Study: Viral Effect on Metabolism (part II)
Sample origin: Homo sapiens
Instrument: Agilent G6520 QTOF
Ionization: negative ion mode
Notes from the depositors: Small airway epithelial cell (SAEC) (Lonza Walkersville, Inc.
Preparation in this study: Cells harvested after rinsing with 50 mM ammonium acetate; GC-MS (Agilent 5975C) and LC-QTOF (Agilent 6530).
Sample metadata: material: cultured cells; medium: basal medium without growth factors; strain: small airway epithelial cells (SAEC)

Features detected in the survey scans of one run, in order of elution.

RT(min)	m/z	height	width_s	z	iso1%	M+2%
14.39	217.103	1.1e3	16	-	-	-
14.40	503.278	1.6e3	11	-	-	-
14.42	418.251	1.5e3	22	-	-	-
14.42	445.281	1.4e3	20	-	-	-
14.42	624.405	1.4e3	149	-	-	-
14.42	430.244	1.1e3	17	-	-	-
14.44	414.253	2.1e3	147	-	-	-
14.44	262.075	1.7e3	76	-	-	-
14.44	404.232	1.3e3	123	-	-	-
14.44	156.952	1.2e3	10	-	-	-
14.44	309.083	1.1e3	7	-	-	-
14.45	531.287	1.0e3	49	-	-	-
14.47	591.335	2.2e3	131	-	-	-
14.47	230.991	1.7e3	29	-	-	-
14.47	502.248	1.2e3	11	-	-	-
14.49	365.230	2.1e3	78	-	-	-
14.49	263.041	1.7e3	27	-	-	-
14.49	516.298	1.1e3	5	-	-	-
14.50	254.023	1.3e3	31	-	-	-
14.50	253.215	1.1e3	13	-	-	-
14.50	491.285	1.1e3	8	-	-	-
14.52	497.278	1.4e3	27	-	-	-
14.52	351.093	1.4e3	15	-	-	-
14.52	637.342	1.1e3	11	-	-	-
14.54	621.356	1.3e3	85	-	-	-
14.54	375.179	1.1e3	16	-	-	-
14.55	511.288	1.2e3	10	-	-	-
14.57	262.078	1.6e3	21	-	-	-
14.57	503.278	1.6e3	58	-	-	-
14.57	156.947	1.5e3	14	-	-	-
14.57	474.270	1.5e3	25	-	-	-
14.57	462.276	1.4e3	24	-	-	-
14.57	502.345	1.1e3	30	-	-	-
14.59	419.246	1.1e3	12	-	-	-
14.60	515.290	2.2e3	41	-	-	-
14.60	490.297	1.2e3	11	-	-	-
14.60	423.275	1.2e3	20	-	-	-
14.60	564.344	1.0e3	31	-	-	-
14.62	265.149	1.3e3	14	-	-	-
14.62	271.081	1.2e3	10	-	-	-
14.62	430.248	1.0e3	12	-	-	-
14.63	463.288	2.6e3	39	-	-	-
14.63	445.275	1.5e3	20	-	-	-
14.63	286.047	1.3e3	64	-	-	-
14.63	502.255	1.2e3	31	-	-	-
14.65	516.287	1.3e3	11	-	-	-
14.65	529.289	1.2e3	11	-	-	-
14.65	501.264	1.1e3	11	-	-	-
14.65	457.288	1.1e3	33	-	-	-
14.65	665.336	1.0e3	67	-	-	-
14.69	230.995	1.4e3	10	-	-	-
14.69	530.296	1.1e3	12	-	-	-
14.72	381.988	1.9e3	13	-	-	-
14.72	372.021	1.9e3	14	-	-	-
14.72	695.079	1.6e3	12	1	38	-
14.72	352.035	1.2e3	27	-	-	-
14.73	657.123	3.1e3	10	1	30	26
14.73	254.075	2.8e3	17	-	-	-
14.73	381.985	2.2e3	13	-	-	-
14.73	351.043	1.5e3	5	-	-	-
14.73	351.087	1.5e3	8	-	-	-
14.73	261.123	1.2e3	6	-	-	-
14.75	228.098	3.1e3	14	-	-	-
14.75	673.097	2.9e3	11	1	30	24
14.75	288.066	2.5e3	14	-	-	-
14.75	195.033	1.3e3	29	-	-	-
14.75	197.054	1.3e3	14	-	-	-
14.75	253.218	1.1e3	46	-	-	-
14.75	181.061	1.0e3	11	-	-	-
14.77	260.090	1.9e3	9	-	-	-
14.77	403.972	1.5e3	16	-	-	-
14.77	195.036	1.4e3	60	-	-	-
14.77	238.084	1.3e3	13	-	-	-
14.77	155.081	1.2e3	14	-	-	-
14.78	260.088	2.0e3	14	-	-	-
14.78	160.007	1.9e3	12	-	-	-
14.78	679.103	1.4e3	11	-	-	-
14.80	387.997	2.4e3	16	-	-	-
14.80	538.958	1.1e3	28	-	-	-
14.82	145.061	1.4e3	12	-	-	-
14.82	605.998	1.1e3	148	-	-	-
14.85	663.358	1.3e3	21	-	-	-
14.85	477.326	1.2e3	6	-	-	-
14.85	423.273	1.2e3	12	-	-	-
14.87	380.975	1.9e3	32	-	-	-
14.87	446.252	1.2e3	19	-	-	-
14.88	540.310	1.3e3	41	-	-	-
14.88	501.272	1.1e3	9	-	-	-
14.90	209.069	2.1e3	102	-	-	-
14.90	365.231	1.9e3	9	-	-	-
14.90	490.293	1.3e3	13	-	-	-
14.90	529.282	1.2e3	74	-	-	-
14.92	488.962	1.9e3	17	-	-	-
14.92	365.109	1.2e3	82	-	-	-
14.93	274.056	1.8e3	42	-	-	-
14.93	263.105	1.2e3	32	-	-	-
14.93	621.356	1.2e3	9	-	-	-
14.93	530.304	1.1e3	14	-	-	-
14.95	351.092	1.6e3	13	-	-	-
14.95	501.264	1.2e3	5	-	-	-
14.97	312.988	1.1e3	24	-	-	-
14.97	431.250	1.0e3	10	-	-	-
14.98	368.064	1.4e3	10	-	-	-
15.00	253.070	1.9e3	23	-	-	-
15.00	280.983	1.8e3	20	-	-	-
15.00	531.284	1.1e3	15	-	-	-
15.02	383.036	2.7e3	11	-	-	-
15.02	330.984	2.3e3	77	-	-	-
15.02	206.071	1.6e3	10	-	-	-
15.02	248.049	1.0e3	32	-	-	-
15.03	173.033	3.0e3	5	-	-	-
15.03	438.964	2.8e3	22	-	-	-
15.03	325.021	2.1e3	38	-	-	-
15.03	477.318	1.1e3	9	-	-	-
15.05	445.281	1.3e3	23	-	-	-
15.05	565.318	1.2e3	67	-	-	-
15.05	194.980	1.1e3	10	-	-	-
15.07	515.293	1.9e3	34	-	-	-
15.07	471.263	1.7e3	45	-	-	-
15.07	263.039	1.4e3	25	-	-	-
15.07	446.263	1.3e3	15	-	-	-
15.07	663.348	1.3e3	19	-	-	-
15.08	609.354	2.1e3	161	-	-	-
15.08	255.024	1.7e3	8	-	-	-
15.08	186.975	1.0e3	9	-	-	-
15.08	286.101	1.0e3	6	-	-	-
15.10	351.093	1.7e3	34	-	-	-
15.10	583.346	1.5e3	124	-	-	-
15.10	637.346	1.2e3	22	-	-	-
15.10	359.196	1.1e3	11	-	-	-
15.12	230.991	1.6e3	38	-	-	-
15.12	406.246	1.3e3	66	-	-	-
15.12	392.243	1.0e3	10	-	-	-
15.13	265.148	1.5e3	43	-	-	-
15.13	490.296	1.3e3	6	-	-	-
15.13	309.083	1.1e3	11	-	-	-
15.13	530.298	1.1e3	23	-	-	-
15.13	307.013	1.0e3	7	-	-	-
15.15	365.229	2.1e3	34	-	-	-
15.15	334.143	1.5e3	31	-	-	-
15.15	472.255	1.5e3	9	-	-	-
15.15	277.057	1.2e3	27	-	-	-
15.15	297.202	1.1e3	53	-	-	-
15.15	375.184	1.0e3	51	-	-	-
15.17	497.275	1.3e3	17	-	-	-
15.18	156.950	1.6e3	65	-	-	-
15.18	225.077	1.2e3	18	-	-	-
15.18	477.323	1.2e3	17	-	-	-
15.18	415.276	1.0e3	27	-	-	-
15.20	388.969	2.1e3	26	-	-	-
15.20	156.955	1.4e3	6	-	-	-
15.20	621.350	1.1e3	28	-	-	-
15.22	345.087	1.9e3	21	-	-	-
15.22	360.067	1.3e3	9	-	-	-
15.22	495.271	1.2e3	38	-	-	-
15.22	281.248	1.1e3	72	-	-	-
15.22	516.293	1.1e3	28	-	-	-
15.22	501.267	1.0e3	27	-	-	-
15.22	420.253	1.0e3	5	-	-	-
15.23	418.252	1.7e3	38	-	-	-
15.23	280.984	1.7e3	35	-	-	-
15.23	603.347	1.1e3	117	-	-	-
15.23	485.258	1.1e3	25	-	-	-
15.23	327.015	1.0e3	31	-	-	-
15.25	339.030	1.8e3	28	-	-	-
15.25	262.077	1.5e3	49	-	-	-
15.25	497.271	1.3e3	7	-	-	-
15.25	462.273	1.2e3	15	-	-	-
15.25	446.255	1.0e3	8	-	-	-
15.27	194.940	2.2e3	66	-	-	-
15.27	330.990	1.6e3	15	-	-	-
15.27	186.975	1.1e3	6	-	-	-
15.28	474.274	1.4e3	22	-	-	-
15.28	513.284	1.3e3	9	-	-	-
15.28	621.360	1.1e3	9	-	-	-
15.28	176.931	1.1e3	33	-	-	-
15.30	450.312	1.8e3	74	-	-	-
15.32	463.291	2.3e3	141	-	-	-
15.32	291.100	2.0e3	24	-	-	-
15.32	132.997	2.0e3	137	-	-	-
15.32	271.025	2.0e3	22	-	-	-
15.32	366.987	1.4e3	14	-	-	-
15.32	388.133	1.3e3	63	-	-	-
15.32	352.030	1.1e3	15	-	-	-
15.32	538.320	1.1e3	46	-	-	-
15.33	406.246	1.3e3	81	-	-	-
15.33	318.148	1.3e3	62	-	-	-
15.33	499.283	1.1e3	14	-	-	-
15.35	271.079	1.5e3	58	-	-	-
15.37	261.125	1.8e3	26	-	-	-
15.37	263.041	1.4e3	26	-	-	-
15.37	625.397	1.3e3	63	-	-	-
15.37	288.975	1.2e3	14	-	-	-
15.38	313.054	1.7e3	10	-	-	-
15.38	180.992	1.7e3	118	-	-	-
15.38	490.295	1.1e3	10	-	-	-
15.38	144.067	1.1e3	10	-	-	-
15.42	128.036	1.2e3	9	-	-	-
15.42	263.103	1.1e3	28	-	-	-
15.43	344.011	2.6e3	7	-	-	-
